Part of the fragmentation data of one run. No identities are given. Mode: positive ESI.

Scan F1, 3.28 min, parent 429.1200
mz: [51.034, 123.044, 124.891, 127.868, 145.026, 185.042, 217.049, 232.071, 233.075, 307.080, 420.107]
relInt: [2, 41, 2, 3, 51, 46, 4, 100, 5, 11, 3]

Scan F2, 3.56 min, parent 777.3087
mz: [87.879, 159.042, 160.045, 175.037, 397.163, 648.724, 777.307]
relInt: [3, 100, 4, 59, 19, 3, 6]

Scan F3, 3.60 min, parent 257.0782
mz: [50.961, 70.996, 140.068, 199.112, 211.075, 211.148, 215.144, 239.179, 257.078]
relInt: [4, 5, 9, 11, 7, 11, 8, 6, 100]

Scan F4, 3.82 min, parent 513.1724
mz: [54.926, 130.059, 140.068, 173.148, 227.186, 393.095, 408.067, 408.118, 409.123, 481.148, 513.173]
relInt: [2, 3, 3, 3, 3, 11, 5, 100, 18, 31, 93]

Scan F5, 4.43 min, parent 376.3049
mz: [109.101, 121.065, 167.071, 215.114, 285.315, 331.187]
relInt: [73, 80, 99, 73, 86, 100]

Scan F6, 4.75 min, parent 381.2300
mz: [53.022, 66.974, 78.904, 108.027, 117.069, 122.091, 145.102, 150.878, 189.094, 193.123, 195.098, 213.128, 216.012, 245.046, 273.186, 301.182, 339.159, 340.161, 341.172, 381.228]
relInt: [4, 5, 5, 5, 6, 5, 5, 4, 5, 10, 7, 9, 5, 6, 8, 9, 9, 9, 8, 100]

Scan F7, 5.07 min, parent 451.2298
mz: [89.060, 119.085, 137.059, 451.227]
relInt: [3, 3, 13, 100]

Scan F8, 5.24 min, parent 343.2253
mz: [67.055, 71.086, 77.955, 93.069, 95.086, 97.101, 99.080, 105.070, 107.085, 125.096, 131.087, 153.091, 162.056, 177.055, 181.102, 189.112, 203.125, 283.167, 307.193, 343.225]
relInt: [2, 1, 1, 2, 3, 2, 2, 4, 2, 2, 2, 2, 1, 1, 2, 2, 2, 2, 2, 100]

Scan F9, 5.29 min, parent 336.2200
mz: [81.070, 91.054, 93.070, 95.086, 99.080, 105.070, 109.101, 111.080, 119.086, 121.101, 133.102, 147.117, 151.112, 159.117, 161.134, 271.207, 272.208, 273.221, 290.219, 317.209, 318.214, 336.222]
relInt: [4, 4, 6, 6, 3, 4, 4, 3, 4, 5, 5, 4, 5, 5, 3, 4, 4, 4, 5, 5, 4, 100]

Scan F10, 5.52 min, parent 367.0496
mz: [55.935, 71.086, 95.085, 99.080, 107.085, 166.078, 181.065, 196.088, 197.092, 198.068, 211.094, 223.021, 224.083, 225.088, 252.024, 267.010, 275.200, 282.033, 285.021, 288.008, 293.213, 324.009]
relInt: [9, 5, 5, 3, 5, 27, 6, 100, 8, 5, 5, 20, 49, 6, 3, 25, 5, 8, 13, 6, 8, 10]

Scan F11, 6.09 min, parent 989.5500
mz: [359.159, 360.163, 361.175, 362.178]
relInt: [100, 15, 41, 4]

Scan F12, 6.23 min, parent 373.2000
mz: [53.976, 161.850, 187.112, 265.901, 285.185, 331.188, 332.191, 355.228, 373.196]
relInt: [5, 7, 12, 6, 9, 70, 26, 7, 100]

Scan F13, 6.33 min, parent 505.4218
mz: [117.070, 241.029, 326.158, 350.748, 505.422]
relInt: [2, 2, 2, 2, 100]

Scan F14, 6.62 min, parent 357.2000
mz: [56.947, 96.115, 151.972, 315.192, 317.209, 330.798, 332.162, 357.203]
relInt: [4, 5, 5, 9, 57, 5, 5, 100]

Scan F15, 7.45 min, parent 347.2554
mz: [184.890, 209.077, 323.662, 347.256]
relInt: [13, 3, 3, 100]

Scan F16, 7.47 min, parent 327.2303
mz: [62.060, 65.042, 95.016, 108.082, 118.968, 231.055, 261.889, 262.898, 263.891, 327.229]
relInt: [8, 5, 6, 5, 6, 6, 6, 11, 32, 100]

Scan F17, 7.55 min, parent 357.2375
mz: [91.058, 115.964, 131.049, 155.905, 199.940, 226.278, 317.209, 357.238]
relInt: [4, 7, 12, 3, 3, 3, 21, 100]

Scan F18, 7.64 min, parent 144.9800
mz: [62.929, 103.956, 120.965, 121.966, 144.982]
relInt: [18, 13, 2, 100, 5]

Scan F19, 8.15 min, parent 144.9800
mz: [62.929, 103.956, 121.966, 144.982]
relInt: [19, 12, 100, 6]

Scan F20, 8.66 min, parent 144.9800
mz: [62.929, 103.956, 121.966, 144.982]
relInt: [20, 12, 100, 6]

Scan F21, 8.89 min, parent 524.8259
mz: [71.014, 104.001, 125.830, 184.889, 252.877, 320.863]
relInt: [4, 4, 5, 100, 71, 32]

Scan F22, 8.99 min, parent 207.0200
mz: [115.964, 116.972, 133.975, 156.991, 165.991, 184.001]
relInt: [100, 5, 32, 6, 6, 12]

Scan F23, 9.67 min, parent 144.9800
mz: [62.929, 103.955, 121.966, 144.982]
relInt: [19, 11, 100, 7]

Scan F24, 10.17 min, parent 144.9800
mz: [62.929, 103.955, 121.966, 144.982]
relInt: [16, 12, 100, 6]

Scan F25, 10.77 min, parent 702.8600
mz: [56.067, 90.977, 158.964, 226.951, 294.937, 436.337, 572.031]
relInt: [5, 46, 51, 100, 8, 7, 8]

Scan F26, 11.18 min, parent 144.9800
mz: [62.929, 103.955, 121.966, 144.982]
relInt: [17, 12, 100, 6]

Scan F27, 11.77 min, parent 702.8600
mz: [90.977, 158.964, 226.951, 294.938, 362.926]
relInt: [56, 61, 100, 5, 11]

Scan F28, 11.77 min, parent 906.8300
mz: [90.977, 158.964, 226.952, 362.926, 430.912]
relInt: [43, 50, 100, 13, 10]

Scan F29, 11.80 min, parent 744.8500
mz: [64.978, 90.977, 158.965, 200.952, 226.952, 336.927, 404.913]
relInt: [54, 5, 4, 100, 5, 23, 5]

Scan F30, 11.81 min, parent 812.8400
mz: [64.978, 90.977, 105.110, 158.965, 200.858, 200.952, 207.962, 226.951, 265.237, 330.276, 336.927, 404.915, 438.155, 526.167, 566.811, 630.904, 656.701, 670.422, 696.697]
relInt: [47, 14, 2, 12, 3, 100, 3, 11, 3, 2, 22, 6, 3, 3, 3, 3, 3, 3, 3]

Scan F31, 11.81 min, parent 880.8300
mz: [60.888, 64.978, 90.977, 158.965, 200.952, 226.952, 336.928, 404.915, 551.968, 682.389, 693.197]
relInt: [3, 50, 17, 6, 100, 9, 27, 5, 4, 5, 6]

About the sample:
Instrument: Q Exactive
Preparation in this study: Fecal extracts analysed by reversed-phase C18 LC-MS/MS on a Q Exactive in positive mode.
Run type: medium control
Data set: ONR Primary - Rat - fecal
Keywords: ONR, Stool, metabolomics, sleep, GNPS
